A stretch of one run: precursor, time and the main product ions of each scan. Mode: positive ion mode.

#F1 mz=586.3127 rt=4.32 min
70.0668 ... 8; 120.0802 ... 100; 121.0842 ... 12; 129.1020 ... 15; 141.1021 ... 16; 169.0956 ... 19; 186.1231 ... 8; 199.1070 ... 19; 201.1212 ... 5; 217.1340 ... 31; 218.1370 ... 5; 219.1487 ... 63; 220.1522 ... 11; 227.1024 ... 37; 228.1072 ... 7; 245.1302 ... 15; 246.1797 ... 4; 247.1434 ... 26; 248.1474 ... 5; 316.1650 ... 5; 318.1779 ... 4; 324.1931 ... 6; 326.1702 ... 20; 345.1812 ... 4; 374.1735 ... 4; 555.7964 ... 9; 556.2975 ... 9; 570.8008 ... 8; 571.3038 ... 5; 579.8072 ... 5

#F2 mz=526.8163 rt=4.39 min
70.0674 ... 27; 86.0961 ... 22; 112.0868 ... 13; 120.0824 ... 23; 127.0866 ... 34; 132.1030 ... 12; 155.0814 ... 86; 183.1494 ... 100; 211.1443 ... 20; 226.1556 ... 14; 229.1363 ... 26; 240.1594 ... 26; 254.1514 ... 19; 271.1550 ... 12; 313.6918 ... 16; 317.1942 ... 13; 331.1929 ... 22; 336.2034 ... 13; 342.2048 ... 79; 342.7021 ... 28; 356.2058 ... 23; 368.2044 ... 19; 382.2596 ... 17; 390.7302 ... 66; 391.2344 ... 28; 393.2230 ... 18; 404.7259 ... 74; 405.2301 ... 41; 410.2538 ... 54; 411.2520 ... 14; 439.2772 ... 20; 447.2707 ... 23; 450.2403 ... 12; 461.2714 ... 11; 467.2731 ... 49; 507.3103 ... 14

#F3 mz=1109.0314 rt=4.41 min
86.0968 ... 5; 183.1485 ... 27; 184.1090 ... 9; 188.0696 ... 4; 205.0964 ... 5; 211.1453 ... 26; 212.1035 ... 39; 213.1066 ... 7; 300.1898 ... 5; 309.1547 ... 5; 316.1514 ... 13; 318.1807 ... 10; 342.1898 ... 4; 394.2481 ... 5; 413.2024 ... 8; 415.2347 ... 100; 416.2383 ... 24; 417.2455 ... 4; 422.2401 ... 11; 527.2451 ... 12; 546.2885 ... 6; 624.2959 ... 6; 737.3893 ... 13; 845.4171 ... 7; 845.9137 ... 13; 846.9128 ... 5; 848.9194 ... 4; 901.4094 ... 4; 942.4479 ... 5; 950.9578 ... 36; 951.4573 ... 36; 951.9680 ... 18; 952.4531 ... 8; 1006.9835 ... 6; 1007.5009 ... 4; 1109.0326 ... 51

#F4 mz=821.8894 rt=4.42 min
70.0661 ... 9; 120.0793 ... 7; 166.0858 ... 10; 167.0817 ... 5; 181.0966 ... 7; 185.0916 ... 8; 209.0904 ... 9; 217.1340 ... 15; 226.1560 ... 6; 233.0951 ... 13; 245.1264 ... 8; 263.1383 ... 100; 264.1419 ... 17; 265.1423 ... 4; 359.1311 ... 9; 369.1065 ... 4; 374.1699 ... 8; 377.1364 ... 5; 392.1815 ... 6; 691.8483 ... 6; 714.3919 ... 4; 795.3756 ... 4

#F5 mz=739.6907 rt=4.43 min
70.0666 ... 6; 129.1016 ... 4; 166.0854 ... 10; 167.0819 ... 7; 185.0916 ... 12; 209.0914 ... 7; 217.1330 ... 25; 226.1554 ... 26; 233.0952 ... 26; 245.1278 ... 11; 261.0908 ... 9; 263.1389 ... 100; 264.1427 ... 17; 326.1721 ... 8; 358.1438 ... 4; 374.1712 ... 5; 389.2154 ... 7; 392.1822 ... 5; 588.3064 ... 6; 610.8218 ... 9; 611.3188 ... 7; 611.8246 ... 5; 633.3369 ... 10; 686.3885 ... 4; 714.3807 ... 15; 715.3810 ... 6

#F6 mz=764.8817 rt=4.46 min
120.0800 ... 31; 141.1024 ... 14; 147.0786 ... 14; 169.0953 ... 17; 217.1341 ... 52; 219.1497 ... 50; 220.1506 ... 13; 227.1013 ... 34; 244.1282 ... 100; 245.1281 ... 45; 246.1298 ... 13; 247.1435 ... 62; 248.1465 ... 18; 316.1625 ... 11; 318.1846 ... 37; 326.1700 ... 14; 327.1751 ... 14; 337.2243 ... 16; 345.1813 ... 13; 365.2135 ... 18; 442.2099 ... 12; 475.2302 ... 11; 475.7344 ... 17; 484.2345 ... 14; 558.2575 ... 15; 597.7849 ... 11; 606.2897 ... 23; 606.7990 ... 15; 632.8110 ... 18; 633.3109 ... 16; 641.8110 ... 10; 642.3141 ... 15; 756.3790 ... 12; 762.8463 ... 22; 763.3364 ... 13; 764.8854 ... 13

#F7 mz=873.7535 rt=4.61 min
70.0663 ... 8; 129.1018 ... 11; 141.1008 ... 11; 146.0584 ... 10; 159.0905 ... 23; 183.1497 ... 61; 188.0703 ... 78; 189.0729 ... 11; 205.0963 ... 55; 211.1435 ... 51; 212.1037 ... 26; 212.1449 ... 8; 256.1300 ... 7; 268.1660 ... 8; 314.1526 ... 7; 318.1829 ... 18; 332.1614 ... 7; 342.1811 ... 8; 415.2346 ... 100; 416.2388 ... 25; 422.2396 ... 7; 465.2205 ... 7; 516.2162 ... 8; 534.2173 ... 17; 546.2742 ... 11; 556.2895 ... 11; 605.2560 ... 31; 606.2568 ... 7; 647.3047 ... 9; 690.3416 ... 22; 691.3470 ... 11; 700.3345 ... 13; 701.3377 ... 7; 718.3391 ... 50; 719.3446 ... 22; 720.3459 ... 10

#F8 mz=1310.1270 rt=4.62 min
141.1034 ... 5; 169.0978 ... 6; 183.1501 ... 9; 205.0963 ... 4; 211.1438 ... 15; 212.1027 ... 4; 256.1276 ... 3; 318.1794 ... 8; 385.1933 ... 3; 403.1959 ... 6; 415.2339 ... 55; 416.2384 ... 15; 419.1944 ... 5; 490.2332 ... 5; 534.2173 ... 11; 546.2725 ... 11; 587.2486 ... 7; 605.2570 ... 24; 606.2599 ... 6; 647.3163 ... 6; 690.3467 ... 18; 691.3499 ... 7; 700.3300 ... 6; 718.3391 ... 46; 719.3474 ... 15; 720.3482 ... 3; 929.4344 ... 6; 930.4410 ... 4; 950.9570 ... 4; 951.4514 ... 5; 1102.5042 ... 4; 1103.0111 ... 5; 1103.5078 ... 3; 1139.5682 ... 4; 1207.5679 ... 3; 1310.1246 ... 100

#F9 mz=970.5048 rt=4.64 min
120.0805 ... 17; 159.1137 ... 10; 187.1073 ... 8; 212.1401 ... 15; 226.1183 ... 14; 295.1404 ... 14; 313.1461 ... 11; 323.1726 ... 39; 324.1769 ... 7; 367.2318 ... 8; 382.2056 ... 7; 392.1924 ... 43; 393.1926 ... 13; 394.2098 ... 11; 395.2310 ... 13; 410.2034 ... 32; 411.2086 ... 8; 463.2684 ... 8; 481.2776 ... 10; 491.2646 ... 33; 492.2643 ... 16; 509.2742 ... 16; 526.2700 ... 16; 543.3133 ... 20; 544.3215 ... 8; 640.3647 ... 100; 641.3703 ... 35; 642.3683 ... 10; 673.3315 ... 18; 693.8362 ... 11; 694.3396 ... 9; 742.3638 ... 8; 798.9062 ... 20; 799.4124 ... 15; 799.9064 ... 8; 947.4866 ... 9

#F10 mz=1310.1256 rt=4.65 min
141.1070 ... 6; 169.0952 ... 6; 183.1479 ... 11; 185.0931 ... 5; 211.1451 ... 22; 256.1285 ... 7; 314.1510 ... 6; 332.1611 ... 5; 357.1922 ... 5; 365.1038 ... 6; 375.2027 ... 8; 401.1859 ... 5; 415.2342 ... 62; 416.2336 ... 13; 436.2216 ... 6; 462.2374 ... 7; 534.2177 ... 10; 546.2711 ... 16; 587.2548 ... 6; 605.2578 ... 32; 606.2573 ... 10; 647.3118 ... 6; 690.3442 ... 25; 691.3405 ... 6; 700.3327 ... 11; 718.3401 ... 56; 719.3400 ... 20; 720.3525 ... 7; 929.4362 ... 6; 930.4379 ... 7; 951.4557 ... 6; 1102.5133 ... 5; 1103.0159 ... 9; 1139.5558 ... 6; 1300.6174 ... 6; 1310.1243 ... 100

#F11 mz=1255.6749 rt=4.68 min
326.1721 ... 6; 342.1815 ... 13; 455.2651 ... 18; 456.2712 ... 5; 472.2900 ... 7; 475.2238 ... 19; 486.2726 ... 4; 555.3306 ... 4; 583.3234 ... 52; 584.3278 ... 18; 585.3271 ... 6; 603.2802 ... 11; 604.2824 ... 5; 653.3999 ... 13; 654.4005 ... 5; 682.3915 ... 5; 781.4590 ... 71; 782.4636 ... 27; 783.4659 ... 11; 908.4832 ... 8; 1057.5375 ... 99; 1058.5409 ... 56; 1059.5454 ... 27; 1060.5421 ... 6; 1106.6241 ... 7; 1107.6338 ... 6; 1255.6740 ... 100

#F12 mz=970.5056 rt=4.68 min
120.0801 ... 14; 159.1115 ... 9; 187.1050 ... 7; 199.1808 ... 8; 212.1397 ... 8; 226.1193 ... 8; 295.1376 ... 11; 295.1755 ... 10; 296.1631 ... 7; 313.1487 ... 7; 323.1730 ... 40; 392.1915 ... 32; 393.1950 ... 10; 394.2075 ... 7; 395.2278 ... 12; 410.2050 ... 31; 481.2792 ... 9; 491.2599 ... 33; 492.2655 ... 7; 509.2688 ... 10; 526.2726 ... 17; 527.2713 ... 8; 543.3172 ... 9; 622.3560 ... 7; 640.3652 ... 100; 641.3676 ... 39; 642.3749 ... 12; 645.3488 ... 7; 673.3334 ... 16; 694.3450 ... 9; 788.4385 ... 6; 798.9017 ... 14; 799.4086 ... 19; 799.9100 ... 7; 888.1136 ... 9; 937.9863 ... 8

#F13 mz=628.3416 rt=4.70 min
70.0664 ... 6; 72.0818 ... 9; 104.0532 ... 9; 120.0795 ... 7; 133.0307 ... 18; 150.0572 ... 40; 171.1490 ... 34; 195.1161 ... 8; 199.1079 ... 25; 199.1433 ... 17; 217.1341 ... 14; 227.1017 ... 39; 228.1046 ... 6; 245.1284 ... 15; 246.1313 ... 8; 249.1248 ... 23; 292.1658 ... 11; 326.1719 ... 15; 342.1802 ... 42; 343.1842 ... 6; 358.2129 ... 12; 359.2148 ... 6; 405.2124 ... 9; 427.2702 ... 20; 428.2742 ... 6; 455.2648 ... 44; 456.2682 ... 17; 472.2950 ... 20; 473.3003 ... 7; 475.2197 ... 20; 486.2680 ... 14; 555.3315 ... 10; 556.3345 ... 7; 583.3239 ... 100; 584.3265 ... 40; 585.3329 ... 9

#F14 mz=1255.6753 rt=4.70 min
215.1363 ... 5; 249.1253 ... 5; 296.1913 ... 7; 342.1860 ... 6; 455.2672 ... 15; 475.2189 ... 15; 486.2621 ... 6; 555.3237 ... 7; 583.3232 ... 49; 584.3301 ... 20; 603.2761 ... 20; 653.3972 ... 8; 654.4078 ... 7; 682.3891 ... 6; 716.3866 ... 5; 781.4593 ... 66; 782.4619 ... 29; 783.4779 ... 6; 908.4874 ... 5; 909.4985 ... 8; 1057.5376 ... 100; 1058.5415 ... 47; 1059.5464 ... 17; 1060.5439 ... 8; 1106.6123 ... 9; 1107.6189 ... 5; 1108.6383 ... 5; 1255.6761 ... 76

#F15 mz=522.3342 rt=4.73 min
70.0659 ... 13; 86.0978 ... 16; 110.0721 ... 11; 130.0488 ... 58; 131.0538 ... 9; 136.0785 ... 5; 138.0682 ... 7; 147.0748 ... 53; 148.0757 ... 5; 166.0615 ... 27; 183.1487 ... 32; 211.1444 ... 40; 212.1488 ... 9; 223.1557 ... 20; 234.1242 ... 24; 251.1503 ... 100; 252.1524 ... 23; 253.1516 ... 5; 260.1605 ... 15; 261.1407 ... 8; 279.1497 ... 7; 296.2373 ... 8; 308.1941 ... 8; 319.2121 ... 6; 324.2246 ... 13; 325.2287 ... 6; 336.2163 ... 9; 346.2266 ... 10; 364.2350 ... 53; 365.2371 ... 20; 376.1974 ... 24; 377.2017 ... 9; 421.2794 ... 11; 432.2958 ... 7

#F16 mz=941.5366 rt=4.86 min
136.0755 ... 66; 169.1335 ... 20; 181.0972 ... 39; 183.1485 ... 12; 197.1282 ... 20; 211.1437 ... 20; 231.1702 ... 18; 258.1082 ... 15; 264.1341 ... 11; 275.1021 ... 17; 292.1290 ... 100; 293.1325 ... 14; 310.2127 ... 11; 324.2287 ... 9; 326.1714 ... 8; 404.1463 ... 8; 421.1725 ... 72; 422.1757 ... 14; 441.3081 ... 27; 518.2239 ... 8; 559.3297 ... 8; 615.8711 ... 15; 616.3731 ... 10; 617.2930 ... 16; 730.3777 ... 21; 730.9532 ... 22; 731.3802 ... 9; 731.4553 ... 17; 787.3976 ... 9; 825.9553 ... 18; 826.4562 ... 16; 826.9562 ... 10; 882.4967 ... 15; 882.9969 ... 15; 883.5016 ... 10; 941.5363 ... 94

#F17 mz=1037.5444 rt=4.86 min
120.0810 ... 43; 136.0758 ... 22; 183.1489 ... 23; 201.1253 ... 29; 212.1398 ... 23; 219.1344 ... 73; 226.1184 ... 23; 245.1279 ... 19; 295.1407 ... 36; 296.1981 ... 20; 323.1722 ... 100; 324.1779 ... 19; 332.2183 ... 23; 392.1937 ... 89; 393.1936 ... 27; 394.2084 ... 27; 410.2043 ... 61; 411.2020 ... 25; 463.2640 ... 19; 481.2756 ... 30; 491.2595 ... 94; 492.2639 ... 31; 509.2733 ... 40; 526.2666 ... 21; 622.3594 ... 39; 673.3369 ... 25; 693.8397 ... 20; 798.9108 ... 51; 799.4090 ... 42; 840.4784 ... 93; 841.4815 ... 45; 946.4857 ... 22; 987.5389 ... 20; 996.0209 ... 45; 996.5261 ... 24; 997.0225 ... 21

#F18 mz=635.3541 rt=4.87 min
70.0656 ... 4; 86.0974 ... 8; 136.0757 ... 100; 137.0789 ... 9; 169.1348 ... 25; 181.0973 ... 32; 182.1014 ... 5; 183.1473 ... 10; 195.0740 ... 5; 197.1276 ... 10; 202.0874 ... 6; 209.0934 ... 5; 211.1426 ... 4; 230.1154 ... 4; 231.1722 ... 13; 247.1052 ... 5; 249.1590 ... 6; 258.1046 ... 9; 264.1364 ... 8; 275.1028 ... 9; 292.1310 ... 31; 293.1368 ... 5; 404.1478 ... 4; 421.1696 ... 14; 510.8079 ... 7; 567.3168 ... 5

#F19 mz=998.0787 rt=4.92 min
101.0711 ... 12; 136.0755 ... 18; 169.1335 ... 8; 183.1491 ... 8; 197.1281 ... 9; 211.1436 ... 13; 230.1133 ... 9; 231.1700 ... 10; 249.1592 ... 25; 258.1082 ... 34; 277.1546 ... 21; 292.1288 ... 13; 324.2277 ... 7; 405.2136 ... 56; 406.2168 ... 11; 421.1719 ... 14; 441.3071 ... 30; 442.3099 ... 7; 506.2614 ... 10; 534.2562 ... 52; 535.2598 ... 15; 615.8708 ... 7; 730.3773 ... 13; 730.9534 ... 16; 731.4562 ... 13; 731.9557 ... 7; 843.4601 ... 17; 844.4653 ... 9; 882.4940 ... 15; 882.9976 ... 15; 883.4965 ... 9; 900.4804 ... 8; 939.0383 ... 12; 939.5376 ... 12; 940.0402 ... 8; 998.0786 ... 100

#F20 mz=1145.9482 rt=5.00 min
101.0727 ... 14; 120.0799 ... 19; 136.0759 ... 25; 169.1335 ... 51; 197.1275 ... 47; 198.1330 ... 12; 226.1206 ... 10; 231.1696 ... 20; 258.1094 ... 14; 278.1476 ... 8; 292.1290 ... 14; 328.2224 ... 100; 329.2279 ... 17; 354.2182 ... 8; 395.2272 ... 8; 404.1458 ... 9; 410.2090 ... 8; 421.1716 ... 16; 457.2681 ... 14; 693.8438 ... 16; 694.3429 ... 10; 798.9047 ... 31; 799.4100 ... 21; 799.9105 ... 17; 800.4055 ... 9; 847.4424 ... 9; 996.0228 ... 10; 996.5146 ... 8; 997.0194 ... 8; 1024.5039 ... 10; 1061.5422 ... 13; 1062.0497 ... 13; 1062.5443 ... 13; 1135.0840 ... 10; 1135.5740 ... 14; 1136.0723 ... 11

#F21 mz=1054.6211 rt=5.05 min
86.0969 ... 10; 136.0758 ... 57; 169.1328 ... 11; 181.0965 ... 18; 183.1495 ... 16; 197.1281 ... 12; 199.1808 ... 36; 211.1439 ... 26; 227.1753 ... 63; 231.1709 ... 17; 258.1075 ... 27; 292.1292 ... 66; 293.1321 ... 10; 324.2274 ... 16; 390.2385 ... 30; 405.2145 ... 19; 407.2682 ... 16; 421.1724 ... 52; 422.1761 ... 12; 441.3065 ... 44; 490.3028 ... 11; 518.2988 ... 34; 519.2990 ... 11; 534.2557 ... 26; 619.3464 ... 16; 647.3400 ... 77; 648.3431 ... 28; 730.9525 ... 13; 843.4655 ... 14; 939.0438 ... 15; 939.5377 ... 17; 956.5418 ... 18; 957.5429 ... 10; 995.5784 ... 12; 996.0810 ... 16; 1054.6211 ... 100

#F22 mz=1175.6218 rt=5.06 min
120.0801 ... 10; 203.1026 ... 18; 216.0976 ... 8; 226.1179 ... 4; 231.0958 ... 19; 244.1280 ... 29; 245.1303 ... 9; 285.1197 ... 4; 296.1584 ... 5; 303.1330 ... 4; 318.1301 ... 5; 335.1545 ... 4; 341.1821 ... 100; 342.1849 ... 17; 367.2317 ... 4; 395.2274 ... 7; 428.1800 ... 5; 446.1900 ... 7; 488.2473 ... 7; 504.2497 ... 5; 515.2095 ... 5; 526.2637 ... 5; 533.2210 ... 9; 628.2936 ... 6; 646.3019 ... 6; 673.3416 ... 7; 896.8455 ... 7; 897.1740 ... 4; 1175.6042 ... 4

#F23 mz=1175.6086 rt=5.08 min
120.0807 ... 11; 136.0740 ... 6; 147.0770 ... 5; 203.1017 ... 14; 216.0981 ... 9; 226.1210 ... 5; 231.0978 ... 19; 244.1281 ... 32; 245.1292 ... 5; 278.1499 ... 5; 318.1277 ... 7; 341.1817 ... 100; 342.1840 ... 15; 367.2329 ... 5; 395.2262 ... 6; 488.2489 ... 8; 515.2043 ... 6; 526.2703 ... 9; 533.2204 ... 7; 628.2914 ... 7; 730.9584 ... 5; 896.8410 ... 4; 1175.6029 ... 4

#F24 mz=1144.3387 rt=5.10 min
120.0809 ... 98; 136.0755 ... 64; 169.1336 ... 45; 183.1496 ... 32; 197.1292 ... 36; 211.1440 ... 39; 231.1701 ... 65; 258.1075 ... 30; 278.1502 ... 35; 292.1294 ... 41; 367.2346 ... 33; 395.2278 ... 43; 421.1738 ... 34; 441.3070 ... 50; 526.2703 ... 40; 615.8701 ... 30; 673.3364 ... 31; 693.8408 ... 56; 694.3425 ... 45; 730.9545 ... 54; 731.4536 ... 51; 798.9095 ... 100; 799.4080 ... 92; 799.9120 ... 50; 937.9777 ... 29; 946.9861 ... 36; 996.0222 ... 45; 996.5214 ... 70; 997.0214 ... 38; 1061.5383 ... 48; 1062.0389 ... 51; 1062.5392 ... 44; 1094.6691 ... 40; 1135.0736 ... 44; 1135.5764 ... 63; 1136.0769 ... 54

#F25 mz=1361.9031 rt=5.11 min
136.0753 ... 25; 169.1331 ... 24; 211.1440 ... 21; 231.1707 ... 34; 354.2137 ... 17; 395.2275 ... 21; 421.1725 ... 22; 441.3076 ... 56; 442.3100 ... 17; 491.2597 ... 17; 526.2662 ... 25; 615.8731 ... 29; 616.3731 ... 21; 672.4147 ... 27; 673.3414 ... 24; 693.8389 ... 34; 694.3413 ... 24; 730.9526 ... 100; 731.4543 ... 68; 731.9557 ... 37; 742.4539 ... 20; 747.8484 ... 21; 798.9086 ... 69; 799.4102 ... 56; 799.9169 ... 29; 852.9242 ... 20; 853.4244 ... 16; 880.4373 ... 17; 1094.6665 ... 41; 1095.6750 ... 22; 1135.0817 ... 17; 1135.5742 ... 18; 1151.6954 ... 60; 1152.6998 ... 52; 1153.7050 ... 17; 1264.7837 ... 27

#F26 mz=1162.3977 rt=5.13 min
86.0976 ... 27; 120.0799 ... 100; 136.0758 ... 66; 169.1326 ... 56; 183.1485 ... 29; 197.1295 ... 55; 211.1452 ... 43; 231.1695 ... 70; 258.1084 ... 40; 278.1500 ... 30; 292.1305 ... 57; 296.1613 ... 26; 310.2117 ... 35; 321.1829 ... 31; 395.2265 ... 38; 421.1711 ... 48; 441.3061 ... 91; 526.2681 ... 27; 615.8712 ... 48; 672.4138 ... 25; 673.3371 ... 28; 730.9538 ... 82; 731.4543 ... 90; 731.9559 ... 38; 798.9128 ... 48; 799.4130 ... 33; 996.5251 ... 34; 1061.5376 ... 28; 1062.0369 ... 33; 1062.5565 ... 46; 1094.6738 ... 50; 1095.6738 ... 34; 1135.0724 ... 32; 1135.5808 ... 36; 1151.6936 ... 93; 1152.6965 ... 67

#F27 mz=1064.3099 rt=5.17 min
86.0983 ... 7; 120.0812 ... 18; 136.0744 ... 20; 147.0769 ... 6; 169.1335 ... 18; 173.1283 ... 13; 185.1648 ... 6; 195.1136 ... 6; 197.1274 ... 11; 199.1078 ... 6; 201.1250 ... 13; 211.1436 ... 7; 231.1684 ... 11; 244.1275 ... 25; 245.1318 ... 7; 278.1485 ... 7; 292.1282 ... 7; 296.1608 ... 11; 302.1680 ... 6; 323.1731 ... 10; 324.2324 ... 6; 340.1575 ... 8; 341.1816 ... 100; 342.1849 ... 26; 354.2162 ... 8; 367.2346 ... 8; 395.2234 ... 7; 428.2137 ... 11; 441.3047 ... 7; 488.2525 ... 6; 510.8050 ... 6; 526.2668 ... 11; 638.3350 ... 6; 640.3645 ... 6; 673.3351 ... 8; 730.9490 ... 7

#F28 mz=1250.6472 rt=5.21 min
120.0806 ... 8; 140.0689 ... 8; 169.1336 ... 9; 197.1297 ... 13; 203.1025 ... 35; 216.0955 ... 19; 217.1321 ... 13; 226.1172 ... 8; 231.0983 ... 38; 233.0943 ... 9; 245.1260 ... 12; 251.1499 ... 9; 285.1181 ... 10; 295.1738 ... 8; 296.1609 ... 9; 303.1315 ... 8; 318.1327 ... 14; 323.1697 ... 17; 326.1687 ... 10; 367.2331 ... 11; 392.1900 ... 11; 395.2234 ... 10; 410.2039 ... 17; 428.1822 ... 19; 428.2115 ... 30; 429.2191 ... 17; 446.1938 ... 13; 481.2694 ... 8; 491.2606 ... 13; 509.2802 ... 16; 526.2689 ... 14; 543.3109 ... 14; 628.2929 ... 13; 640.3677 ... 100; 641.3665 ... 34; 673.3376 ... 10

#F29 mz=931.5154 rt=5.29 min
70.0661 ... 47; 86.0967 ... 76; 101.0708 ... 32; 120.0807 ... 91; 136.0755 ... 100; 143.1171 ... 89; 169.1327 ... 96; 171.1124 ... 41; 183.1493 ... 34; 197.1286 ... 65; 211.1433 ... 45; 231.1701 ... 89; 233.1295 ... 72; 258.1086 ... 37; 261.1226 ... 61; 278.1500 ... 32; 292.1310 ... 58; 367.2313 ... 31; 421.1718 ... 51; 441.3083 ... 54; 613.8069 ... 48; 614.3054 ... 52; 615.8729 ... 35; 649.3213 ... 95; 649.8246 ... 66; 722.8569 ... 59; 723.3549 ... 35; 734.3736 ... 50; 734.8753 ... 33; 779.3995 ... 55; 779.8981 ... 54; 780.4022 ... 34; 808.4025 ... 29; 835.9405 ... 50; 836.4430 ... 31; 921.5228 ... 36

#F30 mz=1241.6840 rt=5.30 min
136.0768 ... 50; 169.1330 ... 43; 183.1506 ... 43; 197.1285 ... 50; 211.1436 ... 49; 231.1708 ... 55; 233.1297 ... 50; 251.1503 ... 71; 258.1072 ... 37; 261.1225 ... 43; 292.1284 ... 39; 364.2337 ... 93; 421.1735 ... 47; 441.3091 ... 100; 615.8723 ... 43; 649.3242 ... 66; 730.9529 ... 99; 731.4578 ... 85; 734.3751 ... 66; 734.8703 ... 40; 779.3948 ... 49; 807.9102 ... 57; 808.4154 ... 43; 864.4507 ... 78; 864.9551 ... 65; 865.4521 ... 39; 920.9913 ... 37; 921.4902 ... 60; 1094.6726 ... 55; 1095.6744 ... 38; 1131.0726 ... 48; 1131.5789 ... 72; 1132.0747 ... 59; 1151.6890 ... 97; 1152.6949 ... 66; 1241.6962 ... 43

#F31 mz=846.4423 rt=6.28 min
119.0855 ... 52; 120.0887 ... 5; 135.0806 ... 21; 147.0648 ... 5; 281.1390 ... 16; 415.2120 ... 38; 416.2147 ... 13; 437.1940 ... 100; 438.1972 ... 11

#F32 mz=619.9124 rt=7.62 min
89.0601 ... 22; 102.0685 ... 12; 124.0786 ... 6; 133.0856 ... 39; 144.0773 ... 11; 155.0982 ... 4; 166.0918 ... 6; 177.1116 ... 21; 221.1381 ... 7; 289.1607 ... 6; 289.9433 ... 6; 290.9279 ... 5; 331.9567 ... 7; 333.1906 ... 10; 333.9476 ... 4; 351.9609 ... 5; 352.9471 ... 4; 353.9546 ... 5; 371.9730 ... 4; 377.2154 ... 9; 393.9680 ... 16; 395.9670 ... 5; 413.9766 ... 10; 415.9717 ... 12; 419.2271 ... 4; 455.9886 ... 18; 475.9935 ... 24; 477.9881 ... 35; 540.0063 ... 100; 541.0048 ... 16; 558.0158 ... 29

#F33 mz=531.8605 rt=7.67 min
73.0299 ... 18; 80.0555 ... 11; 89.0601 ... 62; 102.0679 ... 19; 124.0834 ... 15; 133.0855 ... 100; 144.0754 ... 13; 166.0887 ... 20; 177.1118 ... 63; 221.1363 ... 17; 289.1663 ... 14; 333.1924 ... 43; 334.1932 ... 12; 377.2173 ... 34

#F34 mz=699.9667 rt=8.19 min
89.0609 ... 65; 124.0796 ... 28; 133.0854 ... 100; 144.0758 ... 25; 166.0913 ... 57; 177.1123 ... 92; 221.1462 ... 23

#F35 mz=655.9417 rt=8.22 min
89.0612 ... 66; 90.0646 ... 24; 102.0675 ... 21; 133.0863 ... 100; 134.0898 ... 21; 144.0780 ... 60; 166.0881 ... 28; 177.1106 ... 57; 221.1449 ... 37; 367.2495 ... 20; 377.2175 ... 28; 421.2479 ... 20; 463.2579 ... 22

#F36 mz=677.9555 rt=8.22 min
133.0868 ... 75; 177.1085 ... 100; 285.2751 ... 55

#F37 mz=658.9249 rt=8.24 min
89.0610 ... 7; 117.0918 ... 6; 133.0869 ... 14; 144.0744 ... 8; 177.1126 ... 9; 377.2125 ... 10; 421.2402 ... 7; 658.9215 ... 100

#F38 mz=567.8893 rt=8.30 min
133.0863 ... 43; 177.1133 ... 45; 221.1398 ... 19; 282.2797 ... 91; 283.2849 ... 19; 310.3106 ... 100; 311.3141 ... 28; 327.3426 ... 28; 333.1841 ... 24

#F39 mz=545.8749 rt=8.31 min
89.0592 ... 93; 133.0850 ... 100; 144.0753 ... 75; 177.1125 ... 60

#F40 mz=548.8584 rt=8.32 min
133.0878 ... 24; 177.1169 ... 13; 548.8566 ... 100

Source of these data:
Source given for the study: food metagenome
Mass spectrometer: maXis
Study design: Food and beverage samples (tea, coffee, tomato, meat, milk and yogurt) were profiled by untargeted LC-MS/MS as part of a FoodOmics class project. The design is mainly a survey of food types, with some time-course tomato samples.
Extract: ethanol
Material: yogurt
Method: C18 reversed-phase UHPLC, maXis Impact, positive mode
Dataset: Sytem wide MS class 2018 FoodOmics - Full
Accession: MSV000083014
